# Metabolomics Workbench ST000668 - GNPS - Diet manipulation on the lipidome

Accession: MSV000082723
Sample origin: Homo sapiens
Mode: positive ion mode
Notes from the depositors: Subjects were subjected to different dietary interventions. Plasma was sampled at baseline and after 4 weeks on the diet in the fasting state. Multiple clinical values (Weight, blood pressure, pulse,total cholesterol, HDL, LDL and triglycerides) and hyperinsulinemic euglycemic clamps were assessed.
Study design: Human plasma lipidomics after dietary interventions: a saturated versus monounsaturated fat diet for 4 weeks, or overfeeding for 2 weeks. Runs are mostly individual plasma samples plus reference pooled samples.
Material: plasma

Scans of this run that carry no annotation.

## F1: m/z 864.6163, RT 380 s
1. (184.0729, 16)
2. (645.4876, 14)
3. (732.5554, 5)
4. (769.4741, 12)
5. (770.5655, 56)
6. (782.5664, 100)
7. (790.5701, 45)
8. (806.5691, 28)
9. (828.5491, 71)
10. (828.6683, 6)

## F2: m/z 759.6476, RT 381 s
1. (86.0975, 3)
2. (124.9997, 7)
3. (184.0727, 100)
4. (184.8498, 3)
5. (184.8635, 4)
6. (184.9596, 6)
7. (185.0750, 30)
8. (496.3374, 2)
9. (497.3423, 3)
10. (757.1411, 16)

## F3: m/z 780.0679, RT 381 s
1. (124.9997, 3)
2. (184.0732, 100)
3. (185.0760, 18)
4. (575.5031, 2)
5. (576.5091, 1)
6. (597.4839, 7)
7. (721.4769, 8)
8. (758.5674, 17)
9. (759.5717, 77)
10. (760.5735, 14)

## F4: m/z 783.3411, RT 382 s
1. (86.0974, 2)
2. (124.9996, 4)
3. (184.0727, 100)
4. (184.8497, 1)
5. (184.9602, 3)
6. (185.0755, 23)
7. (496.3372, 2)
8. (497.3400, 1)
9. (781.0645, 9)
10. (783.3416, 1)

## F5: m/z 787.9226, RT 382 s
1. (124.9998, 3)
2. (184.0729, 83)
3. (185.0757, 16)
4. (186.0769, 2)
5. (497.3366, 1)
6. (782.5677, 3)
7. (783.5697, 100)

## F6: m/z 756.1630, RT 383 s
1. (184.0731, 46)
2. (185.0762, 2)
3. (720.5537, 100)

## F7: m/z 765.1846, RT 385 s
1. (184.0729, 21)
2. (185.0760, 8)
3. (186.0777, 5)
4. (579.5350, 2)
5. (580.5370, 4)
6. (623.5041, 2)
7. (624.5056, 11)
8. (761.5786, 100)
9. (762.5799, 1)

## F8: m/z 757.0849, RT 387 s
1. (124.9990, 2)
2. (184.0724, 100)
3. (185.0754, 7)
4. (732.5490, 1)
5. (754.5353, 1)
6. (755.1381, 1)
7. (755.5329, 1)

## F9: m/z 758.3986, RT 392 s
1. (124.9997, 9)
2. (184.0729, 100)
3. (184.8620, 7)
4. (184.9587, 10)
5. (185.0642, 10)
6. (185.1666, 8)
7. (496.3389, 11)
8. (502.3275, 4)
9. (575.5013, 5)
10. (756.1421, 31)

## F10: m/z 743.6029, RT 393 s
1. (184.0729, 37)
2. (601.5168, 8)
3. (602.5221, 100)
4. (743.5986, 90)

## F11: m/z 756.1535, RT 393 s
1. (184.0730, 35)
2. (601.5179, 7)
3. (602.5219, 100)
4. (743.5417, 62)
5. (743.5987, 54)

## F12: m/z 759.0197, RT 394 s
1. (86.0975, 4)
2. (124.9998, 10)
3. (184.0726, 100)
4. (184.9598, 5)
5. (185.0745, 13)
6. (496.3383, 3)
7. (743.5626, 3)
8. (756.1394, 7)
9. (756.5543, 3)
10. (757.1400, 4)

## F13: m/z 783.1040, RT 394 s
1. (124.9996, 2)
2. (184.0733, 100)
3. (185.0760, 7)
4. (758.5687, 6)
5. (759.5699, 5)
6. (780.5507, 2)
7. (781.0590, 2)
8. (781.5532, 2)

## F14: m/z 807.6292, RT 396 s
1. (184.0734, 79)
2. (185.0754, 2)
3. (602.5219, 2)
4. (623.5018, 1)
5. (624.5037, 7)
6. (747.4915, 1)
7. (748.4952, 8)
8. (782.5690, 100)
9. (784.5846, 3)

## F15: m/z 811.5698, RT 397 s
1. (184.0735, 100)
2. (185.0761, 21)
3. (186.0771, 9)
4. (809.0014, 3)

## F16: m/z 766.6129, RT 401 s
1. (124.9994, 2)
2. (184.0730, 100)
3. (480.3435, 2)
4. (526.3275, 5)
5. (625.5184, 43)
6. (764.1156, 6)

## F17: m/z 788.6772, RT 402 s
1. (184.0730, 61)
2. (185.0760, 12)
3. (186.0770, 11)
4. (187.0800, 3)
5. (526.3290, 3)
6. (605.4885, 3)
7. (625.5176, 12)
8. (729.4807, 14)
9. (766.5739, 100)
10. (786.0713, 2)

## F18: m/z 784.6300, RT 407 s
1. (125.0002, 5)
2. (184.0732, 100)
3. (184.8501, 3)
4. (184.8649, 2)
5. (184.9606, 5)
6. (185.0681, 5)
7. (185.1672, 3)
8. (496.3394, 3)
9. (774.5873, 3)
10. (782.0761, 17)

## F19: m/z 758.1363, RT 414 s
1. (124.9998, 1)
2. (184.0736, 100)
3. (185.0760, 2)
4. (361.2741, 5)
5. (387.2904, 2)
6. (390.2768, 3)
7. (609.5233, 4)
8. (744.5884, 10)
9. (750.5445, 29)
10. (756.1499, 2)

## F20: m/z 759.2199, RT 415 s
1. (125.0001, 2)
2. (184.0738, 100)
3. (185.0764, 10)
4. (757.1448, 2)

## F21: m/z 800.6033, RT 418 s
1. (184.0726, 28)
2. (185.0754, 5)
3. (186.0774, 1)
4. (742.5718, 1)
5. (794.6058, 1)
6. (795.6066, 70)
7. (800.6047, 100)

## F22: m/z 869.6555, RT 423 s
1. (184.0732, 19)
2. (786.6020, 7)
3. (787.6082, 1)
4. (810.6047, 1)
5. (811.6040, 9)
6. (812.6067, 23)
7. (820.6219, 100)
8. (837.6197, 2)
9. (869.6632, 2)

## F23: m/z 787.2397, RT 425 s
1. (86.0975, 3)
2. (124.9996, 7)
3. (184.0724, 100)
4. (184.8498, 2)
5. (184.9598, 5)
6. (185.0750, 22)
7. (524.3694, 2)
8. (768.5688, 2)
9. (784.0739, 3)
10. (785.0806, 11)

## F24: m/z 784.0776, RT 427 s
1. (124.9994, 1)
2. (184.0734, 64)
3. (185.0762, 2)
4. (603.5334, 7)
5. (744.5597, 7)
6. (760.5863, 1)
7. (774.6013, 100)
8. (782.5695, 1)

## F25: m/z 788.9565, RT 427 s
1. (124.9997, 3)
2. (184.0733, 100)
3. (185.0763, 35)
4. (186.0779, 14)
5. (774.6019, 4)
6. (783.6315, 3)
7. (784.5867, 13)
8. (786.0834, 8)

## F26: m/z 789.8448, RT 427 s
1. (184.0737, 100)
2. (185.0765, 34)
3. (186.0778, 21)
4. (787.0810, 5)

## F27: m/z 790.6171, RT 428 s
1. (184.0733, 24)
2. (185.0762, 10)
3. (186.0778, 9)
4. (187.0800, 2)
5. (788.0715, 1)
6. (788.6085, 1)
7. (790.6132, 100)

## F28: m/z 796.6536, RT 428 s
1. (184.0733, 86)
2. (185.0759, 7)
3. (186.0774, 4)
4. (655.5566, 4)
5. (786.5984, 6)
6. (787.6031, 12)
7. (788.6068, 12)
8. (789.6099, 44)
9. (790.6129, 100)
10. (794.0717, 2)

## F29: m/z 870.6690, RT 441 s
1. (184.0735, 27)
2. (809.5914, 2)
3. (809.6475, 3)
4. (810.6017, 100)
5. (812.6176, 67)
6. (870.6658, 20)

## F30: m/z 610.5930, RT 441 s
1. (59.0636, 12)
2. (311.2558, 9)
3. (313.2728, 11)
4. (329.2119, 15)
5. (337.2732, 12)
6. (515.4092, 38)
7. (573.4837, 35)
8. (608.3209, 100)
9. (608.5195, 15)
10. (610.5839, 15)
